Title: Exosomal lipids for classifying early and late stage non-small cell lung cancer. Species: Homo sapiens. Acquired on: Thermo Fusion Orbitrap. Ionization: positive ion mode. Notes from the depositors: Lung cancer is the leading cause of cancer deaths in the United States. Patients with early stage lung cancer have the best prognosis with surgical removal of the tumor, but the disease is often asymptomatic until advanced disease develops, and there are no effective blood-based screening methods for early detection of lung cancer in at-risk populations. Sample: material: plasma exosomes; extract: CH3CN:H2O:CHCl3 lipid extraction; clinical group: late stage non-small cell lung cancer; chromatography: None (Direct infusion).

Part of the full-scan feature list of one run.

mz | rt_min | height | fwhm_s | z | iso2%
448.233 | 1.14 | 3.7e4 | 38 | - | -
786.601 | 1.23 | 1.2e6 | 75 | - | -
308.134 | 1.23 | 5.0e4 | 49 | - | -
362.799 | 1.23 | 4.2e4 | 38 | - | -
613.370 | 1.32 | 4.5e4 | 43 | - | -
385.775 | 1.50 | 6.4e4 | 48 | - | -
794.606 | 1.50 | 5.5e4 | 38 | - | -
506.325 | 1.50 | 5.0e4 | 43 | - | -
195.174 | 1.50 | 4.8e4 | 32 | - | -
422.882 | 1.95 | 5.8e4 | 48 | - | -
569.459 | 2.04 | 1.7e5 | 38 | - | -
286.274 | 2.13 | 6.2e5 | 81 | - | -
251.201 | 2.13 | 4.3e5 | 38 | - | -
433.284 | 2.13 | 1.0e5 | 22 | - | -
236.177 | 2.13 | 9.4e4 | 54 | - | -
472.275 | 2.13 | 9.0e4 | 27 | - | -
207.174 | 2.13 | 9.0e4 | 38 | - | -
604.354 | 2.13 | 7.9e4 | 54 | - | -
607.391 | 2.13 | 7.1e4 | 70 | - | -
316.212 | 2.22 | 5.7e6 | 70 | - | -
195.102 | 2.22 | 1.7e6 | 32 | 1 | -
874.786 | 2.22 | 1.6e6 | 86 | - | -
288.290 | 2.22 | 1.3e6 | 75 | 1 | -
244.263 | 2.22 | 1.3e6 | 54 | 1 | -
270.279 | 2.22 | 1.1e6 | 75 | 1 | -
220.178 | 2.22 | 8.6e5 | 65 | - | -
764.574 | 2.22 | 6.6e5 | 22 | 1 | -
388.254 | 2.22 | 6.1e5 | 27 | - | -
272.295 | 2.22 | 5.2e5 | 32 | - | -
750.559 | 2.22 | 3.2e5 | 75 | - | -
300.202 | 2.22 | 3.0e5 | 76 | - | -
209.117 | 2.22 | 3.0e5 | 22 | - | -
879.820 | 2.22 | 2.7e5 | 27 | - | -
520.333 | 2.22 | 2.7e5 | 32 | - | -
778.590 | 2.22 | 2.5e5 | 81 | - | -
314.305 | 2.22 | 2.3e5 | 75 | - | -
564.359 | 2.22 | 1.8e5 | 27 | - | -
327.201 | 2.22 | 1.6e5 | 22 | - | -
888.801 | 2.22 | 1.4e5 | 22 | - | -
220.182 | 2.22 | 1.2e5 | 54 | - | -
253.180 | 2.22 | 1.2e5 | 32 | - | -
477.310 | 2.22 | 1.1e5 | 27 | - | -
906.710 | 2.22 | 1.1e5 | 22 | - | -
608.385 | 2.22 | 9.6e4 | 65 | - | -
328.248 | 2.22 | 9.4e4 | 32 | - | -
203.143 | 2.22 | 9.0e4 | 48 | - | -
504.296 | 2.22 | 8.8e4 | 65 | - | -
614.818 | 2.22 | 8.2e4 | 54 | - | -
283.175 | 2.22 | 7.2e4 | 70 | - | -
369.199 | 2.22 | 6.5e4 | 86 | - | -
204.089 | 2.31 | 7.3e4 | 48 | - | -
202.078 | 2.58 | 6.5e5 | 23 | - | -
1201.760 | 2.58 | 1.6e3 | 41 | - | -
341.833 | 2.58 | 4.6e2 | 41 | - | -
1569.628 | 2.58 | 4.3e2 | 41 | - | -
769.133 | 2.58 | 3.9e2 | 41 | - | -
1201.773 | 2.68 | 1.0e3 | 29 | - | -
1201.727 | 2.68 | 9.7e2 | 41 | - | -
202.109 | 2.68 | 4.4e2 | 23 | - | -
202.081 | 2.78 | 1.1e3 | 41 | - | -
1201.643 | 2.78 | 9.6e2 | 35 | - | -
341.773 | 2.78 | 6.2e2 | 18 | - | -
202.078 | 2.88 | 6.6e5 | 18 | - | -
201.070 | 2.88 | 2.6e3 | 35 | - | -
190.073 | 2.88 | 6.7e2 | 41 | - | -
1201.586 | 2.88 | 6.2e2 | 29 | - | -
1201.579 | 2.88 | 5.8e2 | 23 | - | -
341.778 | 2.88 | 4.1e2 | 23 | - | -
202.079 | 2.98 | 4.1e3 | 29 | - | -
1201.517 | 2.98 | 1.3e3 | 23 | - | -
229.076 | 2.98 | 2.0e2 | 35 | - | -
202.080 | 3.07 | 2.1e3 | 29 | - | -
202.076 | 3.17 | 3.7e3 | 29 | - | -
386.186 | 3.37 | 2.4e5 | 17 | - | -
444.405 | 3.37 | 2.4e5 | 22 | - | -
638.520 | 3.37 | 2.3e5 | 22 | - | -
384.217 | 3.37 | 2.3e5 | 22 | - | -
503.323 | 3.37 | 2.2e5 | 17 | - | -
402.228 | 3.37 | 2.2e5 | 22 | - | -
665.272 | 3.37 | 2.0e5 | 22 | 1 | -
550.468 | 3.37 | 1.9e5 | 27 | - | -
682.547 | 3.37 | 1.7e5 | 22 | - | -
388.183 | 3.37 | 1.4e5 | 22 | - | -
441.298 | 3.37 | 1.0e5 | 27 | - | -
590.426 | 3.46 | 1.1e6 | 27 | 1 | -
353.136 | 3.46 | 1.0e6 | 22 | 1 | -
634.453 | 3.46 | 1.0e6 | 27 | 1 | -
546.400 | 3.46 | 1.0e6 | 27 | 1 | -
678.479 | 3.46 | 8.6e5 | 27 | 1 | -
502.374 | 3.46 | 8.5e5 | 27 | 1 | -
722.505 | 3.46 | 6.9e5 | 27 | 1 | -
458.348 | 3.46 | 6.2e5 | 22 | 1 | -
766.531 | 3.46 | 4.7e5 | 27 | 1 | -
900.801 | 3.46 | 4.0e5 | 17 | - | -
419.316 | 3.46 | 2.8e5 | 27 | 1 | -
427.378 | 3.46 | 2.8e5 | 27 | 1 | -
810.557 | 3.46 | 2.7e5 | 27 | 1 | -
594.494 | 3.46 | 2.6e5 | 22 | 1 | -
391.284 | 3.46 | 2.4e5 | 33 | 1 | -
414.322 | 3.46 | 2.1e5 | 22 | - | -
